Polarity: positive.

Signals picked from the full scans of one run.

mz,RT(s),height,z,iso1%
265.098,520,5.7e1,-,-
113.063,520,2.0e1,-,-
265.095,520,6.3e1,-,-
115.968,521,1.9e1,-,-
158.004,523,3.5e1,-,-
111.985,525,2.2e1,-,-
110.019,525,2.8e1,-,-
139.990,525,2.4e1,-,-
141.962,526,4.4e1,-,-
130.012,526,1.7e1,-,-
449.235,526,1.7e1,-,-
288.280,528,1.9e1,-,-
111.525,528,1.5e1,-,-
184.977,528,1.3e1,-,-
115.970,528,2.2e1,-,-
169.979,529,1.6e1,-,-
128.955,531,4.9e1,-,-
110.023,531,2.6e1,-,-
111.987,532,2.3e1,-,-
141.961,533,4.7e1,-,-
275.189,533,3.4e1,-,-
113.019,534,1.3e1,-,-
100.513,535,2.0e1,-,-
169.976,536,2.1e1,-,-
102.015,536,1.4e1,-,-
115.971,537,1.8e1,-,-
130.009,537,1.6e1,-,-
182.979,537,1.5e1,-,-
112.022,538,3.7e1,-,-
154.990,538,1.5e1,-,-
110.021,538,2.4e1,-,-
111.985,539,2.1e1,-,-
184.983,539,1.3e1,-,-
158.003,540,3.6e1,-,-
102.019,541,1.7e1,-,-
141.961,542,3.2e1,-,-
115.970,543,1.7e1,-,-
811.245,545,2.2e1,-,-
486.075,545,6.2e1,-,-
475.228,545,5.3e1,-,-
487.077,545,4.2e1,-,-
370.153,545,1.4e1,-,-
489.216,546,4.4e1,-,-
119.055,546,1.8e1,-,-
102.095,546,1.5e1,-,-
106.077,546,2.6e1,-,-
369.153,547,5.3e1,-,-
128.951,547,3.4e1,-,-
288.279,547,5.9e1,-,-
426.111,547,1.9e1,-,-
475.221,548,4.2e1,-,-
112.966,548,1.9e1,-,-
441.070,548,1.3e1,-,-
486.065,548,5.7e1,-,-
489.075,549,2.9e1,-,-
405.191,549,7.7e1,-,-
791.315,549,6.5e1,-,-
826.194,549,3.1e1,-,-
487.070,550,3.4e1,1,24
827.207,550,2.4e1,-,-
425.115,550,7.9e1,-,-
488.231,550,3.9e1,-,-
106.073,550,1.7e1,-,-
115.969,553,1.7e1,-,-
111.519,553,1.3e1,-,-
112.021,554,3.8e1,-,-
186.952,554,3.6e1,-,-
169.977,555,1.3e1,-,-
100.512,555,2.1e1,-,-
130.012,556,2.2e1,-,-
111.985,556,1.8e1,-,-
184.977,556,1.8e1,-,-
111.522,557,1.9e1,-,-
102.020,558,1.5e1,-,-
159.965,559,1.7e1,-,-
186.958,559,4.3e1,-,-
139.988,559,2.6e1,-,-
115.972,559,1.7e1,-,-
111.989,560,1.8e1,-,-
154.994,561,2.2e1,-,-
128.957,562,4.4e1,-,-
130.012,562,1.5e1,-,-
130.969,562,5.2e1,1,12
417.222,563,1.4e1,-,-
141.963,564,5.1e1,-,-
100.515,564,2.1e1,-,-
130.009,566,2.0e1,-,-
111.984,567,2.1e1,-,-
115.971,567,2.1e1,-,-
110.022,567,3.1e1,-,-
128.955,570,4.0e1,-,-
143.963,572,2.1e1,-,-
186.958,573,3.8e1,-,-
141.964,573,3.7e1,-,-
130.968,574,4.6e1,-,-
194.112,577,3.0e1,-,-
143.966,577,2.1e1,-,-
130.971,577,4.5e1,-,-
130.012,578,2.0e1,-,-
102.019,579,1.6e1,-,-
154.996,580,1.4e1,-,-
112.960,580,1.3e1,-,-
158.003,582,3.3e1,-,-
100.514,582,2.1e1,-,-
169.982,583,1.6e1,-,-
128.953,585,3.7e1,-,-
1191.033,585,1.5e1,-,-
953.430,585,1.4e1,-,-
944.043,586,1.5e1,-,-
1179.289,586,2.8e1,-,-
953.216,586,2.3e1,-,-
130.010,586,2.1e1,-,-
111.984,586,2.0e1,-,-
141.957,587,3.0e1,-,-
1179.771,587,1.9e1,-,-
102.023,588,1.3e1,-,-
186.955,588,3.4e1,-,-
110.018,588,2.4e1,-,-
1180.050,588,1.4e1,-,-
158.005,589,2.8e1,-,-
143.961,589,1.6e1,-,-
1191.265,591,1.9e1,-,-
1179.774,591,2.1e1,-,-
130.015,591,1.7e1,-,-
1183.502,591,1.7e1,-,-
943.830,591,1.7e1,-,-
1179.305,592,1.7e1,-,-
944.010,592,1.3e1,-,-
1179.008,592,2.2e1,-,-
953.025,592,1.6e1,-,-
102.018,592,1.4e1,-,-
100.513,593,2.7e1,-,-
1191.511,593,1.9e1,-,-
953.230,593,2.4e1,-,-
944.230,593,1.5e1,-,-
1191.293,594,1.4e1,-,-
953.427,595,1.7e1,-,-
241.878,595,1.4e1,-,-
183.079,596,7.3e1,1,17
139.991,597,3.3e1,-,-
1179.547,597,1.5e1,-,-
241.878,598,1.4e1,-,-
110.022,598,2.9e1,-,-
158.002,598,2.9e1,-,-
111.524,599,1.9e1,-,-
460.244,601,6.5e1,1,30
446.225,603,3.3e1,1,36
130.011,604,1.7e1,-,-
100.512,605,2.3e1,-,-
111.985,605,1.9e1,-,-
115.970,605,1.9e1,-,-
141.962,607,4.0e1,-,-
318.289,607,3.2e1,-,-
437.167,608,2.1e1,-,-
415.187,609,4.8e1,-,-
113.020,610,1.4e1,-,-
128.957,611,3.1e1,-,-
184.986,611,1.7e1,-,-
158.001,612,3.4e1,-,-
141.959,612,3.6e1,-,-
128.953,613,3.1e1,-,-
361.293,613,1.7e1,-,-
347.280,613,1.4e1,-,-
115.970,614,2.5e1,-,-
337.229,614,6.0e1,-,-
366.124,614,5.0e1,-,-
360.295,615,5.9e1,-,-
346.280,615,4.3e1,-,-
191.175,615,1.4e1,-,-
367.627,615,3.3e1,-,-
702.285,615,3.1e1,-,-
733.240,615,2.3e1,-,-
135.119,615,1.9e1,-,-
336.248,615,1.7e1,-,-
677.324,616,5.7e1,-,-
186.960,616,3.2e1,-,-
704.777,616,2.4e1,-,-
707.279,616,2.0e1,-,-
516.273,616,1.7e1,-,-
779.232,616,1.4e1,-,-
705.278,617,5.0e1,-,-
368.127,617,4.8e1,-,-
498.288,618,4.6e1,-,-
130.012,618,2.3e1,-,-
139.992,618,2.7e1,-,-
158.006,618,2.5e1,-,-
182.980,618,1.5e1,-,-
366.128,619,4.8e1,-,-
100.512,619,2.2e1,-,-
112.522,620,1.4e1,-,-
477.249,622,3.1e1,-,-
381.241,622,1.7e1,-,-
516.289,623,1.3e1,-,-
575.224,623,1.3e1,-,-
128.953,624,3.6e1,-,-
695.353,625,7.7e1,-,-
732.247,625,3.1e1,1,71
707.270,625,1.9e1,-,-
111.990,625,1.3e1,-,-
368.126,625,4.2e1,-,-
100.513,625,2.2e1,-,-
499.279,625,1.4e1,-,-
143.961,627,1.7e1,-,-
521.237,627,3.6e1,-,-
130.970,628,3.7e1,-,-
186.956,628,4.1e1,-,-
130.011,628,1.5e1,-,-
158.006,629,2.6e1,-,-
115.969,629,2.1e1,-,-
492.248,629,1.8e1,-,-
158.964,629,6.6e1,-,-
141.966,629,4.0e1,-,-
262.211,631,3.3e1,-,-
715.290,632,3.3e1,-,-
722.373,632,2.9e1,1,45
1043.417,632,2.5e1,2,100
368.628,632,2.3e1,-,-
358.140,632,2.0e1,-,-
702.292,632,5.6e1,-,-
1375.600,632,4.3e1,-,-
595.240,632,3.0e1,-,-
1370.626,632,2.1e1,-,-
730.738,632,1.8e1,-,-
316.316,632,1.6e1,-,-
659.314,633,7.0e1,-,-
366.132,633,4.1e1,-,-
707.284,633,3.8e1,-,-
111.519,633,1.5e1,-,-
677.324,633,5.6e1,-,-
673.249,633,5.5e1,1,28
708.355,633,4.8e1,-,-
569.202,633,3.0e1,-,-
285.112,633,1.7e1,-,-
707.782,633,1.5e1,-,-
244.209,633,1.5e1,-,-
706.277,634,6.8e1,2,63
1376.625,634,3.2e1,-,-
229.136,634,1.4e1,-,-
498.284,634,3.5e1,-,-
186.960,634,2.8e1,-,-
1353.626,634,2.0e1,-,-
1371.664,634,2.0e1,-,-
660.321,635,2.8e1,-,-
286.111,635,2.2e1,-,-
735.228,635,1.6e1,-,-
367.637,635,4.7e1,-,-
678.332,635,2.4e1,-,-
704.770,636,4.8e1,-,-
111.992,636,2.0e1,-,-
1044.452,636,2.0e1,-,-
617.207,636,1.6e1,-,-
673.261,636,3.6e1,-,-
571.202,636,2.9e1,-,-
113.019,637,1.4e1,-,-
368.125,637,5.3e1,-,-
734.241,637,2.0e1,-,-
336.247,638,3.3e1,-,-
110.024,638,2.6e1,-,-
366.128,639,3.8e1,-,-
262.217,639,2.6e1,-,-
1152.530,639,2.4e1,-,-
577.224,639,2.0e1,-,-
723.387,639,2.0e1,-,-
722.379,639,1.9e1,-,-
1153.557,639,1.9e1,-,-
367.630,640,3.7e1,-,-
141.960,640,2.8e1,-,-
1370.635,640,2.0e1,1,90
705.775,640,7.3e1,1,56
704.781,640,5.0e1,-,-
540.270,640,2.2e1,-,-
1377.586,640,2.1e1,-,-
1043.924,640,1.9e1,-,-
365.628,640,1.6e1,-,-
285.119,640,1.5e1,-,-
286.603,640,1.3e1,-,-
1375.583,641,4.6e1,-,-
715.263,641,3.0e1,-,-
709.359,641,2.3e1,-,-
368.620,641,1.9e1,-,-
358.137,641,1.4e1,-,-
733.240,641,4.6e1,-,-
366.133,641,3.4e1,-,-
1044.444,641,1.7e1,-,-
573.211,641,1.4e1,-,-
1046.426,642,1.8e1,-,-
158.963,643,7.0e1,-,-
115.968,643,1.6e1,-,-
111.525,644,2.3e1,-,-
141.964,645,3.5e1,-,-
521.234,645,2.9e1,-,-
186.959,646,3.4e1,-,-
100.512,646,2.6e1,-,-
111.523,646,1.9e1,-,-
478.256,646,1.6e1,-,-
110.022,647,3.0e1,-,-
139.989,647,3.0e1,-,-
452.209,647,1.6e1,-,-
113.969,648,4.5e1,-,-
112.525,648,1.4e1,-,-
492.241,648,3.1e1,-,-
112.522,651,1.5e1,-,-
128.954,651,3.1e1,-,-
1016.445,651,1.7e1,-,-
130.009,651,1.5e1,-,-
139.991,652,3.3e1,-,-
521.237,653,2.6e1,-,-
113.018,653,1.4e1,-,-
186.957,654,3.5e1,-,-
112.968,655,1.5e1,-,-
578.226,655,1.3e1,-,-
351.134,655,2.6e1,-,-
111.524,655,1.9e1,-,-
184.986,657,2.2e1,-,-
279.218,657,1.5e1,-,-
577.244,657,5.4e1,-,-
1016.436,658,2.2e1,-,-
158.004,658,3.0e1,-,-
154.994,659,1.5e1,-,-
115.968,659,2.1e1,-,-
141.986,659,1.9e1,-,-
775.368,660,2.1e1,1,48
182.973,660,1.6e1,-,-
348.130,660,1.4e1,-,-
111.526,661,1.9e1,-,-
351.138,661,1.9e1,-,-
333.118,661,1.5e1,-,-
130.012,661,1.5e1,-,-
100.512,662,2.7e1,-,-
331.117,662,2.6e1,-,-
317.196,662,1.6e1,-,-
595.262,662,2.1e1,-,-
430.861,664,1.5e1,-,-
130.970,665,2.1e1,-,-
130.009,665,1.6e1,-,-
494.297,665,1.4e1,-,-
505.227,666,4.5e1,-,-
527.205,666,4.2e1,-,-
143.966,667,2.0e1,-,-
696.353,667,1.3e1,-,-
291.185,669,5.0e1,-,-
143.960,669,2.3e1,-,-
140.998,669,1.6e1,-,-
130.968,669,2.5e1,-,-
494.288,669,1.6e1,-,-
113.020,670,1.7e1,-,-
505.228,671,4.4e1,-,-
527.198,672,3.7e1,-,-
128.957,672,3.0e1,-,-
505.221,673,4.2e1,-,-
637.147,673,2.5e1,-,-
111.523,673,2.3e1,-,-
141.960,674,4.0e1,-,-
154.991,674,2.0e1,-,-
130.012,674,1.3e1,-,-
561.232,674,5.9e1,-,-
1353.294,674,1.3e1,-,-
596.263,675,4.3e1,-,-
602.215,675,1.9e1,-,-
1357.949,675,1.7e1,-,-
635.154,675,6.6e1,-,-
562.247,675,2.4e1,-,-
634.160,676,2.7e1,-,-
112.520,676,2.0e1,-,-
639.148,676,1.5e1,-,-
452.212,677,3.9e1,-,-
139.989,677,3.3e1,-,-
632.153,677,4.1e1,-,-
412.187,677,2.7e1,-,-
1014.471,677,1.7e1,-,-
1352.623,678,1.8e1,-,-
775.365,678,1.5e1,-,-
532.310,678,5.1e1,-,-
569.189,679,2.7e1,-,-
261.215,679,6.8e1,-,-
515.292,679,1.8e1,-,-
570.208,679,1.4e1,-,-
368.139,679,1.4e1,-,-
633.154,680,6.0e1,-,-
632.142,680,4.2e1,-,-
263.230,680,3.3e1,-,-
140.995,680,1.3e1,-,-
581.244,680,3.8e1,-,-
184.987,680,2.8e1,-,-
524.256,680,2.4e1,-,-
366.359,680,1.5e1,-,-
603.208,680,1.5e1,-,-
601.220,681,5.2e1,-,-
636.166,681,2.6e1,-,-
158.965,682,5.6e1,1,14
546.326,682,3.4e1,-,-
259.196,684,3.1e1,-,-
130.970,684,1.8e1,-,-
261.211,684,5.9e1,-,-
334.224,685,3.1e1,-,-
511.229,685,3.0e1,-,-
568.193,685,2.7e1,-,-
482.288,685,2.6e1,-,-
337.255,685,6.0e1,-,-
1051.516,685,3.7e1,-,-
